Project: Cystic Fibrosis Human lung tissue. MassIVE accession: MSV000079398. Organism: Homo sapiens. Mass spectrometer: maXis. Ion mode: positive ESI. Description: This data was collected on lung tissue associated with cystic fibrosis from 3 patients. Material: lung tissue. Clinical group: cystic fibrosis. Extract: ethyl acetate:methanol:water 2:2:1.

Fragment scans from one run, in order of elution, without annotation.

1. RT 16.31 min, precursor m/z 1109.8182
mass/charge,abundance
146.9847,17
184.0725,69
185.0762,7
669.4453,8
695.4504,16
696.4709,10
706.5364,24
707.5350,12
725.5620,19
728.5180,32
729.5211,18
730.5328,7
732.5491,70
733.5587,28
734.5556,23
754.5344,100
755.5371,42
756.5543,17
758.5659,10
780.5514,9
782.5628,10
1108.3069,7

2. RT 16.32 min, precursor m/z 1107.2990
mass/charge,abundance
184.0720,79
669.4297,6
695.4645,18
696.4642,7
703.5656,7
706.5342,8
707.5434,5
725.5588,10
726.5529,6
728.5167,35
729.5154,10
732.5533,51
733.5600,30
734.5521,6
754.5366,100
755.5370,28
756.5489,8
757.5410,6
760.5759,5
780.5511,9
781.5541,6
782.5690,6

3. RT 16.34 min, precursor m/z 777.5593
mass/charge,abundance
125.0004,6
135.1173,5
146.9818,35
147.9807,5
149.1305,5
184.0726,100
185.0764,7
219.2074,5
361.2773,5
387.2847,6
510.3045,5
571.4746,5
575.4950,8
597.4868,7
695.4655,6
706.5451,5
721.4776,5
733.5372,7
754.5305,22
755.5355,11
774.5378,5
777.5588,5

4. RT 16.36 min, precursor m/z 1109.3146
mass/charge,abundance
146.9803,17
184.0741,98
549.4847,7
571.4792,9
669.4443,12
695.4583,33
696.4663,12
706.5332,11
725.5692,9
728.5189,34
729.5222,23
732.5509,64
733.5604,25
734.5553,12
751.5765,7
754.5334,100
755.5344,75
756.5458,31
758.5717,9
780.5435,10
781.5309,7
782.5860,7

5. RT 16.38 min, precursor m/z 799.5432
mass/charge,abundance
146.9827,13
184.0731,100
185.0758,10
195.0000,26
523.4661,6
545.4572,7
605.5532,5
606.5489,13
607.5549,12
621.4856,11
655.5613,6
728.5201,15
729.5262,7
754.5368,6
780.5464,5
783.5604,9
786.5914,6
796.5084,9
796.6191,22
797.5102,6
797.6205,18
799.5452,20

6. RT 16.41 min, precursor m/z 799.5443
mass/charge,abundance
98.9829,6
124.9969,7
146.9811,17
184.0733,100
185.0757,8
186.0785,4
195.0025,21
327.2918,5
605.5619,8
606.5476,10
607.5585,12
669.4644,5
728.5208,9
754.5245,5
755.5330,4
780.5521,6
795.6000,4
796.5081,8
796.6093,23
797.5100,8
797.6155,11
799.5422,33

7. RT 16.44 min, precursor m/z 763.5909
mass/charge,abundance
124.9990,4
184.0734,100
185.0757,14
186.0773,4
759.5741,16
760.5816,24
761.5854,16

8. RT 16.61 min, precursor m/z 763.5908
mass/charge,abundance
184.0741,100
185.0763,14
186.0777,5
759.5720,28
760.5771,20
761.5828,10

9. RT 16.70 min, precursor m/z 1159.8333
mass/charge,abundance
146.9789,8
184.0743,38
185.0815,7
597.4831,11
721.4849,10
722.4860,9
728.5161,8
740.5698,7
754.5280,15
755.5418,8
756.5375,6
758.5657,21
780.5492,100
781.5502,33
782.5654,8
784.5994,7
785.5867,6
788.5679,10
805.5526,7
806.5748,8
808.5709,11
809.5745,9

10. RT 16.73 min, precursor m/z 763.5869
mass/charge,abundance
184.0740,100
185.0762,11
186.0774,4
759.5715,23
760.5762,18
761.5807,8

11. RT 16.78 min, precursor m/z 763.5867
mass/charge,abundance
125.0005,4
184.0744,100
185.0768,12
186.0778,4
759.5703,18
760.5782,16
761.5787,6

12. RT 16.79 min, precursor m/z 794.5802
mass/charge,abundance
146.9814,17
184.0737,100
185.0761,5
605.5496,23
606.5527,16
607.5569,5
653.5524,5
780.5414,12
781.5489,5
792.5851,6

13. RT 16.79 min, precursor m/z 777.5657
mass/charge,abundance
107.0853,6
109.0988,6
137.1312,5
146.9823,100
184.0733,75
239.2365,5
263.2381,7
389.3093,6
441.2411,6
443.2471,6
465.2409,9
575.5018,41
576.5021,15
597.4814,48
598.4891,14
721.4766,18
722.4811,7
758.5663,7
767.5635,6
770.5612,6
774.5878,12
775.6028,6

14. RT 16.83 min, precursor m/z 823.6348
mass/charge,abundance
125.0009,6
146.9810,21
184.0716,100
185.0768,7
198.9733,14
549.4950,12
550.4907,9
571.4742,10
572.4667,5
575.5087,5
597.4789,5
695.4596,8
754.5349,17
755.5448,11
780.5417,5
781.5509,5
808.5699,5
820.6141,8
821.5223,12
823.6458,10

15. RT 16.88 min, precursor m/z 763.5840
mass/charge,abundance
124.9996,4
184.0738,100
185.0762,13
759.5699,14
760.5767,12
761.5797,6

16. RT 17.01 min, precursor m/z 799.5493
mass/charge,abundance
124.9982,5
146.9821,21
184.0744,100
185.0761,11
195.0037,10
597.4856,4
605.5580,4
606.5428,5
623.5090,3
729.5052,4
747.4943,3
755.5333,3
780.5496,4
781.5677,4
782.5695,4
784.5770,5
786.6123,4
788.5522,6
789.5608,7
796.5845,16
797.5902,19
799.5403,9

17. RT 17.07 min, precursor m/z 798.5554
mass/charge,abundance
109.1042,4
146.9816,19
164.0081,4
184.0736,100
185.0775,20
186.0776,4
195.0031,8
200.9501,6
201.1674,4
582.8915,4
606.5497,7
607.5546,4
623.4979,4
721.4897,4
730.5004,4
780.5441,13
781.5577,9
784.5876,13
785.5822,8
788.5602,8
789.5578,4
796.5850,26

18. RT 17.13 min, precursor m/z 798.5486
mass/charge,abundance
121.1067,5
125.0004,4
146.9810,26
184.0730,100
185.0768,9
279.2683,3
349.2053,4
545.4528,6
597.4937,5
606.5648,7
623.5073,4
729.5154,4
755.4801,5
780.5590,10
781.5583,10
782.5535,4
784.5749,4
788.5479,6
795.6028,4
796.5090,15
796.5887,28
798.5388,9
